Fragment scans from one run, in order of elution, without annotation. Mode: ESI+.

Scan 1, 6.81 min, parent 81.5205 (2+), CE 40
56.965 (1.000); 58.505 (0.054); 59.521 (0.051); 67.510 (0.393); 68.526 (0.026); 71.029 (0.099); 76.515 (0.604); 85.521 (0.085)

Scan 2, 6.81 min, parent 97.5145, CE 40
56.050 (0.092); 56.965 (0.386); 70.942 (0.022); 72.937 (0.153); 74.998 (0.039); 77.999 (0.071); 86.006 (0.158); 87.004 (1.000); 90.948 (0.113); 96.009 (0.287)

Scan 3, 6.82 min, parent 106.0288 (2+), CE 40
50.074 (0.243); 54.015 (0.238); 60.045 (0.284); 64.092 (0.257); 64.955 (1.000); 71.505 (0.336); 80.510 (0.412); 130.162 (0.256); 132.740 (0.289); 160.913 (0.286)

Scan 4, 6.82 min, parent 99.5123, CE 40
56.965 (1.000); 60.044 (0.022); 72.937 (0.044); 77.013 (0.047); 79.018 (0.219); 87.004 (0.329); 88.023 (0.292); 90.947 (0.023); 96.009 (0.084); 97.010 (0.085); 97.028 (0.023)

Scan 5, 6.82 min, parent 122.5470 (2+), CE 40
56.965 (0.829); 58.505 (0.069); 67.510 (0.405); 70.013 (0.050); 76.515 (0.446); 79.018 (0.698); 79.520 (0.030); 85.521 (0.062); 88.023 (1.000); 88.525 (0.033); 90.526 (0.025); 97.029 (0.086); 99.531 (0.032)

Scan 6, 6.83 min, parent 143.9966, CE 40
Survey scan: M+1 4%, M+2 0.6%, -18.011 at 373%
56.965 (0.154); 62.929 (0.022); 78.997 (0.042); 79.018 (0.062); 84.960 (1.000); 85.028 (0.024); 88.023 (0.047); 97.008 (0.180); 102.970 (0.265); 120.023 (0.111); 120.981 (0.154); 121.966 (0.029); 122.019 (0.362); 138.991 (0.029)

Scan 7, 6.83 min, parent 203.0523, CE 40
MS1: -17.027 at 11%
59.078 (0.254); 60.045 (0.234); 67.910 (0.224); 68.889 (0.211); 84.960 (1.000); 116.966 (0.236); 151.127 (0.269); 200.083 (0.256)

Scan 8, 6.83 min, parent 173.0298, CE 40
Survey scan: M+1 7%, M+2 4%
60.987 (0.027); 71.926 (0.022); 71.929 (0.165); 72.937 (0.033); 84.960 (0.035); 89.940 (0.053); 90.903 (0.340); 90.948 (0.030); 97.008 (0.128); 99.003 (0.403); 107.951 (0.132); 108.913 (0.040); 122.019 (1.000); 125.961 (0.193); 130.967 (0.035); 131.930 (0.050); 132.004 (0.033); 148.977 (0.373); 149.940 (0.251); 150.014 (0.708)

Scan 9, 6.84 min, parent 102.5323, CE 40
56.965 (1.000); 79.018 (0.230); 88.023 (0.302); 97.029 (0.037)

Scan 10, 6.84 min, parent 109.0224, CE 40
72.937 (0.049); 74.998 (0.020); 77.998 (0.047); 86.007 (0.112); 87.004 (1.000); 90.947 (0.046); 95.012 (0.025); 96.009 (0.266)

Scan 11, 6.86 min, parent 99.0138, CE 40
56.965 (1.000); 72.937 (0.147); 77.998 (0.030); 79.018 (0.165); 87.004 (0.684); 88.004 (0.038); 88.023 (0.259); 90.948 (0.057); 96.009 (0.185); 97.010 (0.055); 97.029 (0.043)

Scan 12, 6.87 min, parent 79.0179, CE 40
56.965 (1.000); 58.505 (0.062); 61.040 (0.035); 67.510 (0.384); 76.515 (0.430)

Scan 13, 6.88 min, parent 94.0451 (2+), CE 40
50.516 (0.024); 59.521 (0.201); 62.024 (0.024); 68.527 (0.161); 69.027 (0.022); 71.029 (1.000); 71.530 (0.120); 72.028 (0.090); 77.008 (0.021); 80.034 (0.510); 80.535 (0.080); 81.033 (0.050); 82.537 (0.028); 89.040 (0.025); 100.024 (0.039); 118.035 (0.035)

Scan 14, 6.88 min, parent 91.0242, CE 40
56.965 (1.000); 79.018 (0.043); 88.023 (0.090)

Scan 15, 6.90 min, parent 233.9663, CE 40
53.389 (0.223); 54.630 (0.229); 84.960 (1.000); 140.915 (0.235); 141.631 (0.239); 224.309 (0.286)

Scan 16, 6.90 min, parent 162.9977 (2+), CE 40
56.965 (0.059); 57.016 (0.025); 79.459 (0.024); 80.945 (0.293); 81.390 (0.030); 84.960 (0.518); 98.955 (0.130); 102.970 (0.102); 105.377 (0.023); 116.966 (1.000); 120.981 (0.046); 139.982 (0.853); 140.030 (0.190); 203.768 (0.029); 227.709 (0.026); 275.606 (0.029); 283.536 (0.027); 314.475 (0.037)

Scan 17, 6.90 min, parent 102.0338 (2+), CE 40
56.965 (1.000); 58.505 (0.083); 60.045 (0.022); 67.510 (0.446); 70.013 (0.024); 76.515 (0.479); 79.018 (0.251); 85.521 (0.078); 88.023 (0.333); 88.525 (0.022); 97.028 (0.035)

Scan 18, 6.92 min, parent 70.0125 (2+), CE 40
54.130 (0.111); 56.965 (1.000); 67.510 (0.275); 76.515 (0.441); 106.347 (0.124); 112.452 (0.118); 113.674 (0.134); 118.029 (0.115); 135.969 (0.120)

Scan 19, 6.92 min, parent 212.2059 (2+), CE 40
58.066 (1.000); 62.328 (0.044); 84.960 (0.173); 88.952 (0.154); 120.718 (0.039); 123.116 (0.052); 131.920 (0.039); 140.143 (0.172); 180.740 (0.040); 284.269 (0.199); 288.444 (0.044); 305.220 (0.041); 352.928 (0.041); 390.244 (0.043)

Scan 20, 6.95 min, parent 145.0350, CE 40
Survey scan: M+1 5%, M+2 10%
56.965 (0.077); 60.987 (0.042); 62.929 (0.037); 78.997 (0.066); 84.960 (0.358); 85.028 (0.022); 97.008 (0.324); 99.004 (0.043); 102.970 (0.092); 120.981 (0.046); 121.966 (0.061); 122.019 (1.000)

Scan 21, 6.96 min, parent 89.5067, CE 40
56.965 (1.000); 74.975 (0.022); 79.018 (0.090); 87.004 (0.056)

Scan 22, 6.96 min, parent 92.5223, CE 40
56.965 (0.076); 58.961 (0.041); 60.958 (1.000); 71.029 (0.069); 72.028 (0.038); 84.960 (0.035); 85.977 (0.034); 90.020 (0.055)

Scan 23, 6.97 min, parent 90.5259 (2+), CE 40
56.965 (1.000); 58.505 (0.067); 67.510 (0.374); 76.515 (0.486); 79.018 (0.066); 85.521 (0.094); 88.023 (0.105)

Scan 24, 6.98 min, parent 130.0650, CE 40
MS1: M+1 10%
87.004 (0.022); 96.009 (0.012); 103.054 (0.007); 113.963 (0.007); 130.065 (1.000)

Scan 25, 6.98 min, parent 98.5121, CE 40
55.935 (0.023); 56.965 (0.790); 71.049 (0.031); 72.937 (0.199); 77.999 (0.087); 79.018 (0.103); 87.004 (1.000); 88.004 (0.058); 88.023 (0.192); 90.948 (0.113); 96.010 (0.280); 97.010 (0.027)

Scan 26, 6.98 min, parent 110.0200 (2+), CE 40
56.965 (0.069); 67.510 (0.031); 72.937 (0.055); 76.515 (0.067); 77.999 (0.048); 79.018 (0.029); 85.521 (0.033); 86.007 (0.031); 87.004 (1.000); 87.506 (0.044); 88.004 (0.036); 88.023 (0.059); 90.948 (0.041); 96.009 (0.277); 97.009 (0.045); 98.512 (0.034); 113.963 (0.290); 131.974 (0.225)

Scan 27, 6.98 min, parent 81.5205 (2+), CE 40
56.965 (1.000); 58.505 (0.073); 59.521 (0.023); 67.510 (0.420); 71.029 (0.099); 76.515 (0.472); 85.520 (0.031)

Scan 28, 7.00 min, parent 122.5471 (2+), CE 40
56.965 (0.944); 58.505 (0.102); 67.510 (0.439); 70.013 (0.073); 74.976 (0.021); 76.515 (0.479); 79.018 (0.812); 79.520 (0.037); 85.520 (0.062); 88.023 (1.000); 88.525 (0.039); 90.526 (0.030); 97.029 (0.095); 99.531 (0.033)

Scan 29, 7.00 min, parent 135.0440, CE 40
56.965 (0.436); 73.065 (1.000); 84.960 (0.297); 101.950 (0.160); 116.902 (0.180)

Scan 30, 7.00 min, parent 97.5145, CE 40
56.050 (0.207); 56.965 (0.442); 68.903 (0.022); 72.937 (0.138); 74.998 (0.034); 77.999 (0.029); 86.006 (0.147); 87.004 (1.000); 88.952 (0.023); 90.948 (0.097); 95.013 (0.025); 96.009 (0.206)

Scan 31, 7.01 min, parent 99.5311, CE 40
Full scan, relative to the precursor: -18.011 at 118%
56.965 (1.000); 59.989 (0.031); 72.937 (0.044); 77.013 (0.039); 79.018 (0.256); 86.018 (0.055); 87.004 (0.281); 88.004 (0.058); 88.023 (0.302); 96.009 (0.062); 97.010 (0.042); 97.028 (0.038)

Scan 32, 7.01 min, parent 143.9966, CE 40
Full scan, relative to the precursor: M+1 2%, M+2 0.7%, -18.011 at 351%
56.965 (0.199); 62.929 (0.031); 78.997 (0.057); 79.018 (0.084); 84.960 (1.000); 85.028 (0.021); 88.023 (0.115); 97.008 (0.216); 98.097 (0.024); 102.970 (0.272); 120.023 (0.123); 120.981 (0.119); 121.966 (0.039); 122.019 (0.385); 138.991 (0.025)

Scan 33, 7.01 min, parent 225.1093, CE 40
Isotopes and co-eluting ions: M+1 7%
56.965 (0.420); 84.960 (0.941); 102.970 (0.576); 113.963 (0.521); 116.972 (0.520); 130.136 (0.491); 131.975 (0.613); 155.975 (0.449); 174.109 (0.462); 225.110 (1.000)

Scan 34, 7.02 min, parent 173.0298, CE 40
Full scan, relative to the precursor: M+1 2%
71.929 (0.135); 72.937 (0.039); 84.960 (0.029); 89.940 (0.044); 90.903 (0.268); 97.008 (0.113); 99.003 (0.395); 107.950 (0.129); 122.019 (1.000); 125.961 (0.205); 130.966 (0.033); 131.930 (0.033); 132.003 (0.037); 148.977 (0.319); 149.940 (0.192); 149.979 (0.026); 150.014 (0.606); 156.012 (0.029)

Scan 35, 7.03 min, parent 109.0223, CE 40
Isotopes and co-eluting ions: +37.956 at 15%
72.937 (0.057); 74.998 (0.022); 77.999 (0.052); 86.007 (0.128); 87.004 (1.000); 90.948 (0.042); 95.012 (0.028); 96.009 (0.276)

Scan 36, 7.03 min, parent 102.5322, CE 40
56.965 (1.000); 79.018 (0.261); 88.023 (0.321); 97.029 (0.036)

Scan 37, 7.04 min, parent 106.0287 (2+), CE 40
55.026 (0.250); 58.528 (0.240); 58.638 (0.211); 64.955 (1.000); 68.663 (0.222); 69.730 (0.229); 71.505 (0.237); 79.566 (0.222); 80.510 (0.370); 83.013 (0.279); 92.018 (0.514); 139.479 (0.215); 142.406 (0.216)

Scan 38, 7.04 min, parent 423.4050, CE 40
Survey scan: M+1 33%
58.065 (1.000); 107.982 (0.167); 148.941 (0.174); 205.112 (0.187); 423.404 (0.341)

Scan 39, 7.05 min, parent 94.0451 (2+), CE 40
50.516 (0.022); 59.521 (0.208); 60.022 (0.028); 62.024 (0.032); 68.527 (0.165); 71.029 (1.000); 71.530 (0.150); 72.028 (0.071); 77.008 (0.022); 80.034 (0.434); 80.535 (0.065); 81.033 (0.041); 82.537 (0.026); 100.024 (0.046); 118.035 (0.038)

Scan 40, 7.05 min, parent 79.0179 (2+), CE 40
56.965 (1.000); 58.505 (0.045); 67.510 (0.364); 74.975 (0.043); 76.515 (0.453); 85.521 (0.073); 88.023 (0.024)

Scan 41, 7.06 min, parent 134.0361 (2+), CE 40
50.172 (0.139); 55.055 (0.626); 56.965 (1.000); 58.874 (0.127); 69.352 (0.127); 70.691 (0.130); 74.023 (0.232); 76.515 (0.231); 77.413 (0.137); 84.471 (0.154); 88.039 (0.292); 92.077 (0.240); 106.028 (0.236); 120.025 (0.175)

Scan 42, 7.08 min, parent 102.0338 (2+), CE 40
56.965 (1.000); 58.505 (0.078); 67.510 (0.414); 70.013 (0.027); 76.515 (0.545); 79.018 (0.266); 85.521 (0.086); 88.023 (0.365); 97.029 (0.033)

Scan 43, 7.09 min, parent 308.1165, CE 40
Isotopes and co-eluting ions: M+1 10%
81.045 (0.441); 122.071 (1.000); 123.079 (0.705); 308.117 (0.829)

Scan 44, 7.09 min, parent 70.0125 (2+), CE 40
53.260 (0.192); 56.965 (1.000); 67.510 (0.238); 76.515 (0.443); 133.554 (0.229)

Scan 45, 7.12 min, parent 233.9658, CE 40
56.027 (0.970); 102.971 (0.991); 150.176 (0.953); 210.117 (0.953); 232.202 (1.000)

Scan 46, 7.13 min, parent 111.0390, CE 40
56.965 (0.458); 72.937 (0.119); 77.013 (0.071); 77.999 (0.038); 79.018 (0.259); 86.018 (0.100); 87.004 (1.000); 88.004 (0.131); 88.023 (0.275); 90.948 (0.034); 96.009 (0.248); 97.010 (0.210); 98.007 (0.036); 106.015 (0.077); 108.959 (0.029)

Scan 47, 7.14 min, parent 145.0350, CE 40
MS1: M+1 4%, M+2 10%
56.965 (0.037); 60.987 (0.023); 62.929 (0.054); 78.997 (0.061); 84.960 (0.267); 97.008 (0.326); 99.003 (0.047); 102.970 (0.067); 120.981 (0.039); 121.966 (0.076); 122.019 (1.000)

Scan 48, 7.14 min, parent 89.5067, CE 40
56.965 (1.000); 72.081 (0.024); 74.975 (0.025); 79.018 (0.090); 87.004 (0.053)

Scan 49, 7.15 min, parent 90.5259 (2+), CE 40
56.965 (1.000); 58.505 (0.075); 67.510 (0.382); 76.515 (0.508); 79.018 (0.071); 85.521 (0.077); 88.023 (0.096)

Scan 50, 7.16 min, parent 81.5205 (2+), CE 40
56.965 (1.000); 58.505 (0.079); 59.521 (0.027); 67.510 (0.367); 68.527 (0.026); 71.029 (0.076); 76.515 (0.665); 85.520 (0.088); 95.124 (0.020)

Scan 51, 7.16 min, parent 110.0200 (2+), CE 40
56.965 (0.064); 67.510 (0.023); 72.937 (0.056); 76.515 (0.050); 77.999 (0.047); 79.018 (0.029); 85.521 (0.029); 86.006 (0.033); 86.506 (0.023); 87.004 (1.000); 87.505 (0.050); 88.004 (0.027); 88.023 (0.051); 90.948 (0.035); 96.009 (0.213); 97.010 (0.035); 113.963 (0.278); 131.974 (0.197)

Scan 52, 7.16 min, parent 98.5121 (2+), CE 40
56.965 (0.714); 67.510 (0.266); 70.013 (0.029); 71.049 (0.027); 72.044 (0.027); 72.937 (0.193); 76.515 (0.396); 77.999 (0.026); 79.018 (0.159); 85.521 (0.138); 86.506 (0.028); 87.004 (1.000); 87.505 (0.070); 88.004 (0.040); 88.023 (0.159); 90.948 (0.127); 96.009 (0.235); 98.512 (0.027); 108.958 (0.080); 113.963 (0.530); 116.995 (0.023); 131.974 (0.373)

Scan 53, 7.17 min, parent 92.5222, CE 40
56.965 (0.088); 57.048 (0.043); 58.961 (0.113); 59.961 (0.046); 60.958 (1.000)

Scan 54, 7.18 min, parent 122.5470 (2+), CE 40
56.965 (0.961); 58.505 (0.112); 67.510 (0.508); 70.013 (0.088); 76.515 (0.461); 79.018 (0.924); 79.520 (0.039); 85.521 (0.059); 88.023 (1.000); 88.525 (0.045); 90.526 (0.039); 97.029 (0.073); 99.531 (0.033)

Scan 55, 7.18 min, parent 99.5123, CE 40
53.010 (0.026); 56.965 (1.000); 72.937 (0.044); 77.013 (0.034); 79.018 (0.165); 87.004 (0.324); 88.023 (0.283); 96.009 (0.053); 97.010 (0.033); 97.028 (0.029)

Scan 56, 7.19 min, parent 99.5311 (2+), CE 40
56.965 (1.000); 58.505 (0.067); 60.045 (0.041); 67.510 (0.381); 70.013 (0.044); 72.937 (0.032); 76.515 (0.546); 79.018 (0.139); 85.520 (0.055); 86.018 (0.034); 87.004 (0.364); 87.173 (0.033); 87.505 (0.031); 88.023 (0.288); 90.948 (0.033); 96.009 (0.120); 97.029 (0.038); 106.966 (0.034); 113.964 (0.180); 116.994 (0.033); 131.975 (0.072); 143.727 (0.031)

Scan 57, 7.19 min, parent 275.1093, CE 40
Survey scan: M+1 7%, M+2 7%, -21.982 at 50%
51.905 (0.128); 63.425 (0.123); 84.960 (0.212); 95.261 (0.127); 189.438 (0.132); 191.370 (0.134); 275.109 (1.000)

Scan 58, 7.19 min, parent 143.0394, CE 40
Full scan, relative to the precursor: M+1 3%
56.965 (0.343); 78.997 (0.039); 79.018 (0.196); 84.960 (1.000); 88.023 (0.314); 97.008 (0.238); 102.970 (0.249); 120.023 (0.284); 120.981 (0.100)

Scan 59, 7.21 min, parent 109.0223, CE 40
72.937 (0.050); 77.999 (0.053); 86.007 (0.101); 87.004 (1.000); 90.948 (0.035); 95.012 (0.024); 96.009 (0.245)

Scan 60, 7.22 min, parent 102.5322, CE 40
56.965 (1.000); 61.040 (0.022); 79.018 (0.251); 88.023 (0.306); 97.029 (0.028)

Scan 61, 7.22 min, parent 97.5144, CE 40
56.050 (0.319); 56.965 (0.413); 57.045 (0.037); 72.937 (0.138); 77.999 (0.026); 86.007 (0.139); 87.004 (1.000); 90.948 (0.067); 96.009 (0.273)

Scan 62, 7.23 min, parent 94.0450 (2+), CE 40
50.516 (0.030); 59.521 (0.209); 60.022 (0.022); 62.024 (0.029); 68.526 (0.136); 71.029 (1.000); 71.530 (0.163); 72.028 (0.069); 80.034 (0.461); 80.535 (0.057); 81.033 (0.037); 82.537 (0.045); 100.024 (0.041); 118.035 (0.035)

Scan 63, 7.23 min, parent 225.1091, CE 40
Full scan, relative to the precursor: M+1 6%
72.937 (0.172); 74.046 (0.147); 76.875 (0.167); 84.960 (1.000); 87.029 (0.174); 113.964 (0.214); 155.974 (0.193); 225.110 (0.790)

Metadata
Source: Canis lupus familiaris
Acquired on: Thermo Q Exactive Orbitrap
Sample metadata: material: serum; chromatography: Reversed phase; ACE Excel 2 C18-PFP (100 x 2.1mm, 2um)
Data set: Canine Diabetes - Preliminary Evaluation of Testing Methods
